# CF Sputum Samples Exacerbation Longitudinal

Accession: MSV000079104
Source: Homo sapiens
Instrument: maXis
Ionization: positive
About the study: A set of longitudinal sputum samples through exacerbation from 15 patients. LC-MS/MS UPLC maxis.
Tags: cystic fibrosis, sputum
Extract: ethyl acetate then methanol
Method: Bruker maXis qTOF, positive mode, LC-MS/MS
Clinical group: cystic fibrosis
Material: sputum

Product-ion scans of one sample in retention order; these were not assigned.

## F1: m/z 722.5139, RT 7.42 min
strong (>30%): 722.5182 184.0753
medium (5-30%): 720.5992 666.8375 666.4984 620.8107 609.4530 587.1873 576.2194 524.7892 462.8375 454.8496 451.8526 260.8936 227.0939 185.0779 184.1003 151.1478 146.9884
weak (<5%): 719.6369 639.7113 578.5275 577.5195 482.3641 305.2914 267.2615 232.9283 164.0113

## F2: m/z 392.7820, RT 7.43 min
strong (>30%): 390.3124 381.2785 376.9310 373.2808 372.2754 370.8814 370.7243 362.2700 359.2761 356.8809 338.2018 337.2094 336.8928 331.2161 330.9105 321.2178 319.1957 313.2067 308.9150 302.8828 294.9032 252.1568 233.0832 232.9313 192.9639 184.0719 149.0263 109.1007

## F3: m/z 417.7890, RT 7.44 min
strong (>30%): 378.2923 376.8808 370.1880 369.7784 369.2658 354.2427 343.1985 339.2206 337.2106 336.8745 322.8757 321.2054 261.9200 220.9362 201.9941 185.9922 181.0235 180.9807
medium (5-30%): 397.2870 357.2607 351.8122 235.1326 163.0163 161.1312 155.0161 146.9807 119.0875 104.1077

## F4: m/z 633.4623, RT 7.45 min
strong (>30%): 633.4595
medium (5-30%): 537.2957 534.6142 533.0967 532.7521 516.2711 496.3353 424.4200 383.1697 338.1469 133.1058
weak (<5%): 627.5480 621.5994 560.7552 554.7859 549.0864 536.8391 510.7959 509.7934 491.7216 489.2181 402.7401 381.0806 379.8383 305.1766 282.2803 235.1356 198.1208

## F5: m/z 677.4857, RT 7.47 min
strong (>30%): 677.4806 184.0770
medium (5-30%): 643.3609 613.6709 586.8016 569.7927 560.7693 555.0344 554.8609 542.8550 529.8026 519.3733 519.3416 508.2847 504.3573 480.7811 461.7933 455.8380 436.3519 428.8473 367.2111 303.1808 274.8697 252.2737 226.9560 157.0172 107.9727 104.1097

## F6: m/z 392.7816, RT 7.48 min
strong (>30%): 391.2004 381.2826 359.2648 345.0917 339.2181 338.2238 331.2197 321.2149 319.1985 313.2086 306.2449 303.1824 298.8715 296.2025 295.1962 285.1762 268.8875 262.1681 248.1246 239.1412 238.0345 184.0766 149.0290 135.0484
medium (5-30%): 384.8194 337.2119 312.9110 165.0529

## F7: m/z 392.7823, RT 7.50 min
strong (>30%): 381.2826 373.2500 372.7888 372.2833 371.2686 371.2265 362.7702 345.2344 338.2164 337.3751 337.2058 331.2157 330.9323 312.9146 311.1894 308.9920 308.8972 304.9958 295.1979 285.1801 283.6864 248.1529 242.0739 231.9846 225.0741 215.9923 167.0327 104.1055

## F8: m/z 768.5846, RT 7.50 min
strong (>30%): 184.0753
medium (5-30%): 768.5926 768.5760 766.5404 710.5214 709.5204 707.4916 696.4689 656.3640 653.9595 645.7003 645.1896 638.4284 631.5677 630.5537 627.5438 511.3943 510.2968 435.3838 420.3258 398.8793 362.2927 272.1608 262.9323 259.9557 239.2705 185.0786 147.1182

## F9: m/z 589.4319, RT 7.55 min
strong (>30%): 589.4317
medium (5-30%): 567.2208 559.8836 526.8748 511.1558 506.3795 504.3662 483.2585 474.2186 462.3581 447.1942 426.3164 424.2397 417.8120 410.0299 401.1800 398.8952 372.8694 345.2114 335.3093 303.1357 296.0739 280.1244 263.1228 259.2086 240.0315 175.1252 112.9930

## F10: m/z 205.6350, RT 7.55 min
strong (>30%): 200.9884 180.9825 167.0275 164.9711 149.0141 141.0412 132.1020 131.1270 131.0044 125.9874 123.9667 121.0261 100.9881 99.9765 98.9780
medium (5-30%): 187.0413 159.0990 140.1421 105.9494

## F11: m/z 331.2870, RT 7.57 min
strong (>30%): 312.9156 304.9437 273.1368 268.9168 232.9252 223.0483 219.0478 109.1048 95.0887
medium (5-30%): 296.2041 292.3190 291.3059 280.1477 276.8894 269.9164 252.9158 240.2628 237.9424 224.9099 210.8982 192.9114 136.9399
weak (<5%): 70.9047

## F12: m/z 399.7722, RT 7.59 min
strong (>30%): 369.4226 357.2368 341.2354 339.2245 331.2207 321.2140 313.2040 298.2620 295.1959
medium (5-30%): 387.2801 380.0556 376.9194 362.9088 362.2274 354.8161 339.8948 332.1607 330.8960 317.8389 317.1722 312.8830 312.3033 299.2590 299.1881 250.2452 226.9200 149.0873 130.0513

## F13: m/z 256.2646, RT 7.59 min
strong (>30%): 256.2660 253.9709 236.9366 234.9428 222.9443 218.9264 200.9319 198.9171 195.9195 178.9303 176.9048 170.9730 144.1377 142.9622 140.9514 140.9151 118.8639 116.9299 103.0948 102.0950
medium (5-30%): 239.9359 178.0768 112.9232

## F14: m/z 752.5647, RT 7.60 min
strong (>30%): 750.5547 750.3411 707.5245 613.5623 390.3169 390.3108 389.3080 364.2606 279.2742 184.0753 164.0088
medium (5-30%): 750.6191 707.5071 706.7748 611.5293 578.8307 365.3105 340.2912 339.2871 292.3122 263.2390 246.1879 203.1838 150.1389 145.9943 135.1201 121.1006 113.1305

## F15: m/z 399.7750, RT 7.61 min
strong (>30%): 357.2373 341.2220 339.2233 338.9049 331.2162 322.2144 321.2117 314.2144 313.2071 309.0865 298.2649 296.2064 295.1997 211.1064 184.0728
medium (5-30%): 366.8794 351.2674 321.0331 299.1984 295.1535 283.8708 281.2313 268.1928 263.9305 260.1579 191.9810 161.9913 161.0313

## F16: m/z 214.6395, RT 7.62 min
strong (>30%): 198.9031 186.9325 181.0557 176.9763 167.0283 159.9586 149.0140 140.9183 138.1326 134.9975 131.0049 112.9909 100.9899 100.9319 98.9728
medium (5-30%): 142.9884

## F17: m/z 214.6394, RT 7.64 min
strong (>30%): 184.0998 149.0116 131.0025 112.9908
medium (5-30%): 191.9948 171.0901 167.0198 155.0235 145.9185 144.0804 143.9992 134.9975 133.0002 132.8992 132.0085 114.0936 100.9939 99.9805 98.9780

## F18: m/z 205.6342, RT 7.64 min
strong (>30%): 131.0023
medium (5-30%): 177.1087 176.1459 171.0181 160.1198 156.0611 153.0032 150.0200 149.0130 148.1158 134.9950 133.0415 129.0726 112.9936 99.9805 98.9771 96.0888 95.0770
weak (<5%): 189.0390 188.1453 184.9487 175.0462 167.0294 150.8396 132.9153 109.1019 101.9964 100.9919

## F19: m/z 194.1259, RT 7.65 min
strong (>30%): 149.0100 131.0015 105.0724 95.0867
medium (5-30%): 167.0224 166.1208 153.0130 151.0083 149.1359 140.1727 140.1068 136.9469 135.0484 134.9420 130.0445 116.9837 113.9959 112.9951 100.9919 98.9751

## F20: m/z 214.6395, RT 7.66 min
strong (>30%): 172.1722 168.0992 149.0148 131.0018 130.0445 116.9665 106.9577 96.0225
medium (5-30%): 210.0868 197.0102 194.9429 192.9833 183.9567 183.0939 182.9405 178.0024 140.9160 133.0598 132.9933 128.9845 98.9741 91.0683

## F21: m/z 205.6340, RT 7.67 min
strong (>30%): 131.0030 112.9912
medium (5-30%): 187.0114 181.0155 180.0235 178.1033 174.1232 167.0147 157.0172 156.0511 151.0083 149.1213 149.0161 143.0883 137.9666 135.0022 132.9956 130.9357 119.0180 118.9985 118.0452 114.9178 114.0214 109.1032 100.9939 98.9749 97.9688 96.0908

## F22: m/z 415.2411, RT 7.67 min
strong (>30%): 413.3265 331.2197 313.2076 295.1954
medium (5-30%): 367.1982 350.2331 349.2315 343.1940 339.2220 336.3451 335.2198 332.2173 322.2287 321.2059 315.2105 314.2121 299.1984 297.9776 296.2000 260.9160 254.9169 211.9805 181.0262 164.0139 131.0021 125.0184 112.9923 95.0844

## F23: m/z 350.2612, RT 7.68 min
strong (>30%): 348.1374 337.2106 335.2109 331.2206 313.2071 304.2351 303.8846 297.8986 296.2109 295.1963 291.8938 276.1316 276.1084 275.1931 269.9197 249.1885 231.1485 231.1154 223.0602 222.1338 219.0596 202.1695 177.1246 131.0040 127.0749 121.0984 121.0327 120.0930

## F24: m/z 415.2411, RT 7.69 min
strong (>30%): 413.3227 413.2874 367.2006 357.2324 339.2259 332.2237 331.2207 321.2133 313.2072 295.1965 284.8810
medium (5-30%): 349.2280 340.2214 323.2298 314.2113 311.1823 309.0934 307.0674 306.2588 303.2466 296.1975 256.0398 190.9593 184.0755 159.0211 136.9353 131.0022 107.0853

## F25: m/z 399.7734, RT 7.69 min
strong (>30%): 340.2292 339.2256 331.2179 321.2122 313.2108 295.2035
medium (5-30%): 378.7885 378.2722 369.7593 357.2255 349.4197 335.2036 332.9555 332.2247 322.3538 322.2222 321.3434 313.2959 309.8707 299.1915 294.8766 288.9736 283.2843 270.1617 242.0647 235.1295 163.0163 137.1333

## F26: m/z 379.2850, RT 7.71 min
strong (>30%): 377.2595 369.8282 334.8940 331.2195 330.9250 329.8831 319.1957 317.1899 316.9099 313.2219 313.1444 312.9168 312.2013 295.9062 295.3450 294.9018 292.9012 280.9010 276.8960 274.9040 272.8836 237.9209 237.1112 236.2845 180.9604 154.9442 150.1292 135.1155

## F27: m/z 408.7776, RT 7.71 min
strong (>30%): 380.1216 379.7918 371.2380 368.8720 366.2337 364.9873 355.1948 354.2015 345.2766 343.2107 340.3303 336.8646 334.8627 332.9701 328.9368 317.2014 313.2092 300.1907 298.9128 295.1971 285.8661 281.1791 237.1173 236.9794 205.0918 184.0708 150.0292 137.1286

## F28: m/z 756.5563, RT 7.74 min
strong (>30%): 184.0751
medium (5-30%): 756.5471 699.4992 698.4904 697.4779 695.5133 615.5754 573.4933 437.1921 391.3248 390.3108 389.3087 349.2124 339.2856 338.2750 337.2802 166.0900 146.9833
weak (<5%): 605.6365 552.5007 416.2894 253.2926 196.0058 195.0068 158.9659 148.0781 104.1056 86.0974

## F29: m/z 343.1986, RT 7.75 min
strong (>30%): 343.1973 105.0020
medium (5-30%): 306.1648 260.9193 241.0869 233.1156 231.0435 227.0939 212.0675 211.0618 201.0420 191.0363 186.9270 185.0518 183.0337 181.1226 175.0409 171.0303 155.0409 153.1288 137.0308 121.1076 119.0180 114.0001 110.9755 105.0753 97.9763 91.0520

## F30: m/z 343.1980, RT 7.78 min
strong (>30%): 343.1977
medium (5-30%): 300.9152 291.0002 289.1123 269.9164 263.1228 244.9217 240.2381 224.9367 223.0721 220.0416 211.0671 207.1405 201.0900 197.0521 196.0476 193.9023 191.0253 177.1537 165.0503 165.0183 157.0147 140.9112 135.1201 123.0069 121.1028 119.0159 110.9733
